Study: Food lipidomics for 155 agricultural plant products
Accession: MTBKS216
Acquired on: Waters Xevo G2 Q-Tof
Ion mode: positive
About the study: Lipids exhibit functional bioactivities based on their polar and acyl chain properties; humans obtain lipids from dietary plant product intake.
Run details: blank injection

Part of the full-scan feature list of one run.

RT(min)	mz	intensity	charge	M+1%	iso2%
5.74	392.290	8.1e2	-	-	-
5.74	167.035	7.4e2	-	-	-
5.74	149.025	7.4e2	-	-	-
5.75	170.129	9.4e2	-	-	-
5.77	170.131	9.8e2	-	-	-
5.77	171.140	6.7e2	-	-	-
5.79	170.127	1.1e3	-	-	-
5.79	149.935	8.0e2	-	-	-
5.85	147.935	7.3e2	-	-	-
5.86	517.295	5.7e3	-	-	-
5.86	167.031	6.7e2	-	-	-
5.87	149.932	9.6e2	-	-	-
5.87	520.300	1.8e3	-	-	-
5.88	518.299	1.7e3	-	-	-
5.88	519.294	5.1e3	-	-	-
5.88	279.153	5.8e2	-	-	-
5.89	147.931	1.2e3	-	-	-
5.89	758.220	8.5e2	1	62	58
5.91	170.126	8.9e2	-	-	-
5.93	188.955	8.0e2	-	-	-
5.94	190.959	9.9e2	-	-	-
5.94	147.933	1.0e3	-	-	-
5.95	149.931	1.2e3	-	-	-
5.96	170.130	1.2e3	-	-	-
5.96	170.127	1.0e3	-	-	-
5.96	190.957	8.7e2	-	-	-
5.97	391.282	2.0e3	1	25	-
6.01	147.932	1.2e3	-	-	-
6.05	147.936	6.0e2	-	-	-
6.07	188.959	1.3e3	-	-	-
6.08	149.027	6.6e2	-	-	-
6.09	190.958	1.1e3	-	-	-
6.09	149.023	9.8e2	-	-	-
6.11	170.126	6.4e2	-	-	-
6.12	190.955	8.9e2	-	-	-
6.12	872.564	6.3e2	1	51	-
6.13	188.960	1.4e3	-	-	-
6.13	149.932	1.4e3	-	-	-
6.15	149.023	8.3e2	-	-	-
6.16	871.569	1.7e3	1	52	-
6.21	149.932	1.1e3	-	-	-
6.22	190.958	8.4e2	-	-	-
6.24	391.284	1.9e3	-	-	-
6.26	147.932	1.0e3	-	-	-
6.31	149.927	7.6e2	-	-	-
6.33	170.129	1.1e3	-	-	-
6.34	149.923	7.2e2	-	-	-
6.36	391.283	1.8e3	-	-	-
6.37	149.931	1.2e3	-	-	-
6.37	832.265	5.9e2	-	-	-
6.38	188.958	1.2e3	-	-	-
6.39	833.234	8.2e2	1	61	-
6.40	392.286	7.0e2	-	-	-
6.46	149.023	8.8e2	-	-	-
6.46	391.298	6.3e2	-	-	-
6.58	170.130	8.7e2	-	-	-
6.60	149.022	5.9e2	-	-	-
6.65	190.959	1.2e3	-	-	-
6.66	188.956	8.3e2	-	-	-
6.67	170.131	8.8e2	-	-	-
6.69	149.026	7.6e2	-	-	-
6.70	690.503	6.7e2	-	-	-
6.71	716.513	6.7e2	-	-	-
6.72	188.959	1.0e3	-	-	-
6.75	209.085	5.6e2	-	-	-
6.76	391.284	1.9e3	-	-	-
6.78	392.285	7.8e2	-	-	-
6.79	149.022	9.1e2	-	-	-
6.79	190.961	8.1e2	-	-	-
6.79	149.932	1.2e3	-	-	-
6.81	190.959	1.0e3	-	-	-
6.82	149.928	8.0e2	-	-	-
6.83	391.282	1.8e3	-	-	-
6.83	149.025	7.2e2	-	-	-
6.85	167.035	5.7e2	-	-	-
6.86	279.166	5.7e2	-	-	-
6.86	907.278	5.8e2	-	-	-
6.86	338.344	5.8e2	-	-	-
6.87	170.129	1.2e3	-	-	-
6.87	149.932	8.4e2	-	-	-
6.87	170.127	9.9e2	-	-	-
6.92	170.130	9.5e2	-	-	-
6.93	147.932	1.3e3	-	-	-
6.96	848.299	6.4e2	-	-	-
6.96	147.929	1.4e3	-	-	-
6.98	846.286	8.1e2	-	-	-
7.01	149.023	1.1e3	-	-	-
7.01	147.932	1.1e3	-	-	-
7.01	190.958	8.9e2	-	-	-
7.04	392.286	7.0e2	-	-	-
7.05	188.960	8.0e2	-	-	-
7.08	338.342	7.0e2	-	-	-
7.10	147.934	8.5e2	-	-	-
7.10	167.033	9.2e2	-	-	-
7.11	190.958	1.4e3	-	-	-
7.14	190.964	5.9e2	-	-	-
7.15	171.153	8.0e2	-	-	-
7.16	149.931	1.3e3	-	-	-
7.17	188.957	1.0e3	-	-	-
7.23	190.958	9.1e2	-	-	-
7.24	188.960	7.1e2	-	-	-
7.25	149.024	8.4e2	-	-	-
7.28	392.290	6.5e2	-	-	-
7.30	188.959	1.1e3	-	-	-
7.30	167.038	8.4e2	-	-	-
7.31	391.284	2.0e3	-	-	-
7.33	149.930	9.3e2	-	-	-
7.38	171.145	6.4e2	-	-	-
7.40	190.958	1.2e3	-	-	-
7.41	188.960	1.5e3	-	-	-
7.42	149.931	1.0e3	-	-	-
7.44	391.286	1.7e3	1	27	-
7.46	149.024	7.6e2	-	-	-
7.47	199.168	5.6e2	-	-	-
7.49	149.933	1.2e3	-	-	-
7.50	188.959	1.3e3	-	-	-
7.54	170.130	1.3e3	-	-	-
7.54	392.288	1.0e3	-	-	-
7.56	190.958	1.1e3	-	-	-
7.59	147.933	1.2e3	-	-	-
7.59	766.705	6.1e2	-	-	-
7.59	149.027	6.0e2	-	-	-
7.62	391.284	1.9e3	-	-	-
7.64	171.149	5.6e2	-	-	-
7.65	170.128	1.1e3	-	-	-
7.66	149.933	9.1e2	-	-	-
7.66	147.932	1.0e3	-	-	-
7.69	792.708	6.2e2	-	-	-
7.69	780.685	8.4e2	1	42	-
7.71	149.022	8.0e2	-	-	-
7.71	170.130	9.6e2	-	-	-
7.72	781.715	6.1e2	-	-	-
7.72	188.958	1.1e3	-	-	-
7.74	780.707	8.4e2	-	-	-
7.76	995.320	5.9e2	-	-	-
7.76	171.146	5.7e2	-	-	-
7.77	996.321	7.8e2	-	-	-
7.78	170.128	1.6e3	-	-	-
7.78	188.962	9.3e2	-	-	-
7.80	226.186	5.9e2	-	-	-
7.82	147.932	9.8e2	-	-	-
7.82	190.958	1.1e3	-	-	-
7.82	188.952	7.4e2	-	-	-
7.86	190.953	6.0e2	-	-	-
7.87	167.034	6.1e2	-	-	-
7.88	768.712	1.1e3	-	-	-
7.90	190.957	1.1e3	-	-	-
7.90	188.958	1.2e3	-	-	-
7.90	147.931	1.1e3	-	-	-
7.91	149.931	1.2e3	-	-	-
7.96	190.958	9.2e2	-	-	-
7.97	782.711	8.8e2	-	-	-
7.99	794.727	1.6e3	-	-	-
8.01	391.283	1.9e3	-	-	-
8.02	783.723	6.3e2	-	-	-
8.04	149.927	6.1e2	-	-	-
8.06	171.147	5.7e2	-	-	-
8.06	782.725	1.3e3	-	-	-
8.07	149.934	9.1e2	-	-	-
8.08	147.931	1.0e3	-	-	-
8.08	820.733	1.0e3	-	-	-
8.09	782.718	9.6e2	-	-	-
8.10	190.959	1.1e3	1	10	-
8.10	782.738	8.0e2	-	-	-
8.10	391.286	1.5e3	1	31	-
8.12	391.282	2.1e3	-	-	-
8.12	188.959	1.1e3	-	-	-
8.14	808.741	1.3e3	1	57	53
8.14	147.932	1.2e3	-	-	-
8.15	149.023	1.1e3	-	-	-
8.17	190.957	1.1e3	-	-	-
8.18	797.753	6.0e2	-	-	-
8.20	809.729	7.3e2	-	-	-
8.23	149.931	1.0e3	-	-	-
8.23	391.279	1.5e3	-	-	-
8.25	171.150	5.9e2	-	-	-
8.25	169.134	6.0e2	-	-	-
8.26	147.932	1.1e3	-	-	-
8.27	391.286	1.6e3	-	-	-
8.29	796.736	1.6e3	-	-	-
8.33	822.745	8.3e2	-	-	-
8.34	149.022	6.4e2	1	17	-
8.36	391.277	1.4e3	1	13	-
8.40	822.749	2.1e3	-	-	-
8.40	190.960	7.3e2	-	-	-
8.40	810.754	1.2e3	-	-	-
8.41	391.282	1.8e3	-	-	-
8.41	188.960	1.2e3	-	-	-
8.41	149.932	9.8e2	-	-	-
8.42	190.956	8.2e2	-	-	-
8.43	848.773	7.6e2	-	-	-
8.44	811.759	6.4e2	-	-	-
8.44	863.760	5.8e2	-	-	-
8.45	279.161	5.8e2	-	-	-
8.45	129.106	6.2e2	-	-	-
8.46	848.757	1.1e3	-	-	-
8.47	391.283	1.7e3	1	38	-
8.47	812.738	5.8e2	-	-	-
8.49	810.751	1.6e3	-	-	-
8.51	190.960	1.1e3	-	-	-
